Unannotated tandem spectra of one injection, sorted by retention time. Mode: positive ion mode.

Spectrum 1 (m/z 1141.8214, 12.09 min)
89.061, 7;
109.101, 5;
149.129, 4;
153.127, 4;
177.110, 4;
239.152, 5;
245.226, 14;
263.236, 20;
264.239, 4;
281.244, 5;
283.174, 9;
289.247, 5;
307.263, 100;
308.270, 23;
309.273, 7;
333.276, 5;
702.398, 4;
749.807, 6;
971.088, 4;
1051.660, 4;
1084.099, 4;
1138.137, 7;
1138.472, 6;
1138.788, 7

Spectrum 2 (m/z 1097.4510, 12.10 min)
89.060, 7;
133.087, 8;
165.091, 7;
165.126, 4;
165.166, 5;
177.116, 4;
195.122, 4;
245.227, 8;
263.238, 24;
307.264, 100;
308.266, 16;
309.271, 6;
541.363, 4;
821.613, 5;
883.037, 5;
1093.427, 7;
1093.779, 6;
1094.104, 8;
1094.433, 8;
1094.776, 4

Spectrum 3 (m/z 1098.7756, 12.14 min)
89.061, 5;
111.119, 5;
135.118, 5;
165.091, 6;
177.113, 5;
179.179, 5;
195.124, 5;
239.152, 4;
245.228, 12;
263.236, 24;
264.243, 5;
307.264, 100;
308.267, 23;
309.272, 5;
327.202, 5;
673.451, 4;
821.604, 5;
866.633, 4;
909.677, 6;
1096.803, 9;
1097.111, 4;
1098.776, 66

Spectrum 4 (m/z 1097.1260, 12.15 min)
89.061, 8;
133.087, 10;
165.093, 6;
177.116, 7;
239.149, 12;
245.227, 15;
263.239, 30;
264.241, 10;
281.246, 6;
283.176, 5;
289.256, 8;
307.264, 100;
308.267, 22;
309.272, 6;
673.453, 5;
866.642, 5;
882.542, 4;
909.668, 5;
1036.140, 4;
1040.073, 5;
1093.100, 5;
1093.430, 9;
1093.782, 9;
1094.104, 9;
1094.434, 6;
1094.768, 6

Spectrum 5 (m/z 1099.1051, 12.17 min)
89.060, 4;
95.085, 5;
133.086, 11;
163.149, 5;
175.152, 4;
177.110, 9;
195.124, 4;
239.144, 5;
245.226, 17;
246.232, 4;
263.236, 33;
307.265, 100;
308.265, 33;
613.342, 4;
787.526, 4;
865.629, 6;
882.529, 6;
909.675, 5;
1035.663, 4;
1055.071, 4;
1096.805, 13;
1097.295, 10;
1099.110, 67

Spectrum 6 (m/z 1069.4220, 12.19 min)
89.061, 4;
133.085, 13;
161.130, 7;
165.094, 5;
177.111, 4;
245.224, 7;
263.236, 21;
283.175, 5;
307.263, 100;
308.267, 14;
309.270, 5;
821.604, 4;
910.676, 5;
1065.791, 4;
1067.286, 4;
1069.422, 51

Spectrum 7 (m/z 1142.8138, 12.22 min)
89.060, 5;
133.087, 18;
175.147, 4;
177.112, 5;
195.125, 5;
239.149, 5;
245.225, 12;
263.238, 18;
264.242, 7;
281.247, 5;
283.176, 4;
307.264, 100;
308.266, 26;
309.269, 6;
311.291, 5;
919.604, 4;
1007.647, 5;
1138.801, 4;
1140.811, 8;
1142.809, 56

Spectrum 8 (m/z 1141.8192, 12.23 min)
111.119, 6;
133.088, 10;
165.128, 4;
177.108, 7;
179.181, 5;
193.160, 6;
195.124, 8;
239.146, 6;
245.226, 11;
246.234, 5;
263.238, 22;
264.245, 5;
283.172, 5;
307.263, 100;
308.268, 22;
309.278, 6;
865.632, 4;
1084.095, 4;
1137.462, 5;
1138.129, 10;
1138.455, 4;
1138.812, 7;
1141.833, 34

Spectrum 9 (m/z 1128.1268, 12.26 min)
89.062, 4;
123.120, 4;
133.087, 7;
147.120, 5;
151.149, 4;
239.150, 6;
245.225, 8;
263.238, 16;
264.244, 7;
283.175, 6;
307.264, 100;
308.264, 19;
1128.124, 56

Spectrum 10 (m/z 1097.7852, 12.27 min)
133.088, 14;
151.111, 5;
161.131, 5;
165.094, 5;
165.126, 7;
239.150, 9;
245.227, 7;
263.236, 24;
264.242, 5;
283.173, 7;
289.250, 4;
307.263, 100;
308.268, 21;
309.275, 4;
371.223, 5;
393.209, 5;
585.394, 5;
751.962, 4;
865.632, 8;
882.532, 6;
883.040, 4;
910.676, 4;
953.701, 4;
1094.103, 6;
1094.434, 4

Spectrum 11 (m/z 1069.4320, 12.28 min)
95.083, 7;
133.087, 6;
137.132, 4;
147.119, 5;
165.091, 10;
177.115, 5;
239.153, 4;
245.228, 10;
263.237, 27;
264.243, 7;
283.177, 4;
289.244, 5;
306.714, 5;
307.263, 100;
308.265, 24;
351.283, 5;
838.516, 4;
865.644, 5;
963.615, 4;
1065.294, 6;
1065.798, 5;
1067.385, 5;
1067.735, 7;
1069.427, 44

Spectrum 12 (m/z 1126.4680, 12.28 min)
89.061, 6;
95.085, 5;
133.088, 13;
149.135, 6;
151.154, 5;
175.147, 4;
177.112, 7;
239.154, 12;
245.227, 16;
263.238, 24;
281.246, 5;
283.176, 4;
307.262, 100;
308.266, 19;
309.274, 7;
327.204, 5;
333.282, 5;
970.592, 5;
1122.106, 4;
1122.336, 16;
1122.451, 8;
1122.808, 23;
1123.120, 6;
1123.363, 6;
1123.453, 9;
1123.796, 6;
1124.444, 5

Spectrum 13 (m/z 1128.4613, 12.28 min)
89.062, 6;
109.100, 4;
133.086, 11;
161.129, 5;
177.116, 6;
179.144, 6;
179.180, 4;
195.123, 4;
196.125, 4;
239.151, 5;
245.227, 14;
263.234, 15;
264.243, 6;
281.248, 7;
283.174, 7;
307.264, 100;
308.262, 15;
309.275, 5;
821.611, 5;
865.636, 5;
1126.787, 5;
1128.455, 67

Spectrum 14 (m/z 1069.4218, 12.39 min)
133.088, 8;
137.133, 5;
151.100, 6;
165.092, 15;
179.182, 5;
195.125, 5;
245.228, 13;
263.238, 18;
264.243, 5;
283.266, 4;
307.264, 100;
308.266, 29;
309.274, 11;
497.345, 5;
629.415, 4;
866.635, 4;
1044.716, 5;
1067.784, 4;
1069.416, 48

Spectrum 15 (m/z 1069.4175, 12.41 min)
89.061, 4;
133.088, 9;
159.102, 4;
165.089, 9;
165.169, 6;
177.112, 5;
245.231, 14;
263.238, 18;
307.263, 100;
308.269, 23;
309.276, 7;
865.640, 6;
891.073, 6;
964.628, 4;
1067.727, 5;
1067.807, 4;
1069.428, 45

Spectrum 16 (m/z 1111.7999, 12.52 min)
133.086, 7;
177.111, 8;
239.140, 4;
245.227, 10;
263.238, 18;
283.177, 10;
307.264, 100;
308.265, 20;
309.275, 4;
351.285, 4;
865.656, 4;
1107.778, 7;
1107.818, 7;
1108.115, 9;
1108.321, 10;
1108.807, 10;
1109.322, 7;
1109.846, 5

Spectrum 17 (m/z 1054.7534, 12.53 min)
95.084, 5;
133.085, 13;
149.134, 6;
165.092, 10;
179.182, 5;
195.123, 7;
239.149, 7;
245.226, 14;
263.238, 13;
264.237, 5;
307.225, 8;
307.265, 100;
308.267, 21;
309.278, 8;
585.393, 9;
838.573, 10;
1052.754, 16;
1053.057, 7;
1054.749, 68

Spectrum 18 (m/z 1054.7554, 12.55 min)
89.059, 5;
165.093, 5;
165.163, 4;
189.167, 4;
239.150, 5;
245.226, 9;
263.238, 21;
264.240, 6;
307.263, 100;
308.262, 26;
309.276, 9;
585.391, 7;
821.620, 5;
838.584, 7;
839.083, 4;
839.584, 5;
865.643, 5;
1051.101, 6;
1052.769, 14;
1054.762, 52

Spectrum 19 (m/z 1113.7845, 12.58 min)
89.060, 4;
133.085, 14;
177.114, 4;
245.228, 10;
263.236, 18;
264.242, 6;
283.178, 7;
307.264, 100;
308.266, 26;
309.280, 5;
321.240, 5;
816.497, 5;
821.594, 5;
823.622, 4;
865.638, 7;
1110.818, 6;
1111.819, 5;
1113.785, 83

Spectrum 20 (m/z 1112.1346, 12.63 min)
89.060, 7;
133.087, 13;
137.127, 5;
151.149, 4;
163.151, 7;
177.113, 6;
179.146, 5;
183.139, 5;
189.163, 5;
195.124, 6;
239.149, 9;
245.231, 8;
263.238, 25;
264.241, 8;
283.176, 6;
307.263, 100;
308.267, 30;
309.270, 6;
585.396, 6;
821.604, 10;
865.644, 8;
927.564, 4;
1077.295, 4;
1108.103, 5;
1108.326, 21;
1108.449, 8;
1108.833, 17;
1109.336, 7

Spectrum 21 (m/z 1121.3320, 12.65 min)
133.086, 10;
177.113, 5;
245.226, 13;
263.238, 16;
307.263, 100;
308.266, 24;
309.279, 11;
1051.636, 5;
1051.682, 7;
1118.114, 6;
1118.433, 9;
1118.822, 11;
1119.125, 5;
1119.313, 20;
1119.455, 5;
1119.825, 32;
1121.334, 49

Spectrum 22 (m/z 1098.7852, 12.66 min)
95.086, 6;
133.088, 10;
135.115, 5;
161.132, 4;
167.139, 4;
177.112, 8;
193.160, 4;
195.128, 4;
239.154, 6;
245.225, 12;
263.236, 16;
264.246, 6;
307.262, 100;
308.269, 22;
309.278, 7;
325.272, 4;
772.977, 4;
821.614, 6;
865.638, 7;
909.661, 5;
1096.787, 7;
1098.779, 65

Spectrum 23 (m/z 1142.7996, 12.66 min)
133.086, 12;
151.101, 4;
177.111, 6;
195.125, 7;
239.150, 6;
245.225, 9;
263.238, 15;
264.240, 8;
283.178, 4;
307.265, 100;
308.269, 16;
309.281, 7;
1140.821, 11;
1142.813, 56

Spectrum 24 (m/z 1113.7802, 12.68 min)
133.088, 6;
149.131, 7;
177.112, 5;
195.126, 6;
197.150, 4;
239.152, 7;
245.228, 11;
246.230, 5;
263.237, 34;
264.241, 5;
283.176, 6;
307.264, 100;
308.267, 34;
309.266, 6;
821.604, 7;
822.616, 4;
865.634, 7;
909.658, 4;
1113.782, 76

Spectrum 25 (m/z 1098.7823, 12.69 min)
83.087, 6;
89.062, 7;
133.085, 9;
149.132, 5;
151.094, 5;
165.092, 6;
177.116, 7;
195.125, 5;
239.154, 5;
245.226, 12;
246.230, 5;
263.240, 25;
281.247, 4;
283.178, 7;
307.264, 100;
308.266, 16;
309.280, 5;
351.284, 4;
541.368, 4;
585.396, 4;
909.676, 5;
1096.115, 4;
1096.785, 13;
1098.781, 56

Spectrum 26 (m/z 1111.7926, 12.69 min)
95.087, 5;
111.119, 6;
123.117, 5;
133.088, 11;
163.149, 7;
165.127, 7;
177.114, 6;
239.149, 14;
245.224, 11;
263.237, 26;
283.179, 9;
289.249, 9;
307.262, 100;
308.267, 35;
309.273, 9;
327.199, 8;
821.601, 8;
831.561, 5;
865.645, 5;
875.566, 5;
1013.691, 5;
1107.773, 11;
1108.116, 6;
1108.321, 28;
1108.458, 10;
1108.831, 26;
1109.110, 7;
1109.327, 8

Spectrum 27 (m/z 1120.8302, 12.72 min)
109.100, 4;
133.086, 13;
151.149, 4;
177.114, 6;
239.150, 6;
245.223, 7;
263.239, 9;
264.245, 5;
283.171, 5;
307.264, 100;
308.265, 21;
865.633, 5;
1051.670, 6;
1118.115, 4;
1118.445, 6;
1118.798, 13;
1119.105, 4;
1119.309, 17;
1120.833, 43

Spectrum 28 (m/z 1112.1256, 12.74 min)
89.061, 8;
133.085, 10;
177.112, 8;
239.151, 8;
245.225, 13;
263.237, 15;
283.176, 5;
307.263, 100;
308.265, 14;
309.270, 4;
821.615, 7;
865.643, 8;
953.693, 5;
1107.786, 6;
1108.331, 9;
1108.825, 10;
1109.329, 6

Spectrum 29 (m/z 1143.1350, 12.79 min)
133.088, 13;
135.118, 5;
195.123, 7;
239.148, 11;
245.226, 13;
263.238, 22;
281.247, 7;
283.168, 5;
307.192, 6;
307.265, 100;
308.268, 28;
613.349, 6;
1099.108, 5;
1140.828, 13;
1141.323, 10;
1143.128, 39

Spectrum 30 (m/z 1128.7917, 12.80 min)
95.088, 4;
133.088, 8;
165.129, 4;
177.113, 8;
239.149, 6;
245.227, 11;
263.236, 15;
283.180, 5;
289.258, 5;
307.265, 100;
308.269, 29;
309.268, 6;
327.209, 4;
865.622, 5;
909.682, 5;
948.584, 5;
1126.810, 4;
1128.794, 41

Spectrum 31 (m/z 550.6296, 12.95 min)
550.629, 100

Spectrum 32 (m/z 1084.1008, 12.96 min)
133.088, 9;
165.166, 6;
177.114, 8;
245.228, 10;
263.238, 24;
264.242, 6;
307.262, 100;
308.269, 18;
821.597, 6;
1084.101, 53

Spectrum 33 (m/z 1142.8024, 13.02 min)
89.061, 5;
133.085, 13;
177.114, 9;
195.121, 6;
239.145, 7;
245.230, 14;
246.235, 5;
263.233, 19;
264.238, 6;
283.164, 5;
307.263, 100;
308.266, 22;
309.280, 11;
865.623, 5;
1140.834, 7;
1142.807, 55

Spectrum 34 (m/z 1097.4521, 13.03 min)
89.062, 6;
121.102, 6;
133.086, 17;
151.149, 5;
161.135, 9;
165.092, 6;
165.129, 5;
177.113, 7;
179.140, 5;
195.119, 7;
239.151, 7;
245.226, 11;
263.238, 23;
281.245, 10;
307.263, 100;
308.267, 23;
309.276, 8;
351.288, 7;
585.400, 5;
673.447, 5;
821.600, 5;
865.656, 8;
1093.753, 4;
1094.100, 6;
1094.445, 6;
1094.787, 5

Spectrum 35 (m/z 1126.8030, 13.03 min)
89.061, 8;
133.087, 9;
177.115, 9;
195.124, 7;
239.151, 5;
245.230, 9;
263.238, 17;
264.246, 5;
283.178, 5;
307.263, 100;
308.263, 23;
327.211, 6;
655.436, 5;
861.008, 4;
1069.433, 5;
1122.448, 5;
1122.809, 8;
1123.117, 7;
1123.486, 5;
1123.772, 4

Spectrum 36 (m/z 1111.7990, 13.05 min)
133.085, 8;
179.148, 4;
245.228, 11;
263.238, 22;
281.241, 4;
307.264, 100;
308.266, 23;
569.320, 4;
821.601, 6;
865.637, 5;
1054.735, 4;
1107.814, 7;
1108.129, 8;
1108.331, 5;
1108.430, 5;
1108.835, 9;
1109.829, 5

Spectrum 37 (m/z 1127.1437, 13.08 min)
89.061, 8;
133.085, 11;
149.134, 4;
177.115, 9;
239.150, 9;
245.228, 11;
263.237, 21;
283.177, 7;
307.263, 100;
308.265, 24;
309.276, 4;
351.286, 6;
1070.098, 6;
1123.780, 5;
1124.117, 5;
1127.128, 4

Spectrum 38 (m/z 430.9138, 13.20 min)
137.097, 5;
139.075, 6;
149.097, 13;
163.111, 14;
164.083, 5;
165.091, 100;
166.095, 10;
175.115, 4;
177.091, 16;
191.107, 17;
205.123, 13;
219.135, 6;
233.151, 5;
429.373, 16

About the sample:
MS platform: maXis
Method: no injection blank
Run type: blank
Title: GFOP - Food - Plate15 grain
Repository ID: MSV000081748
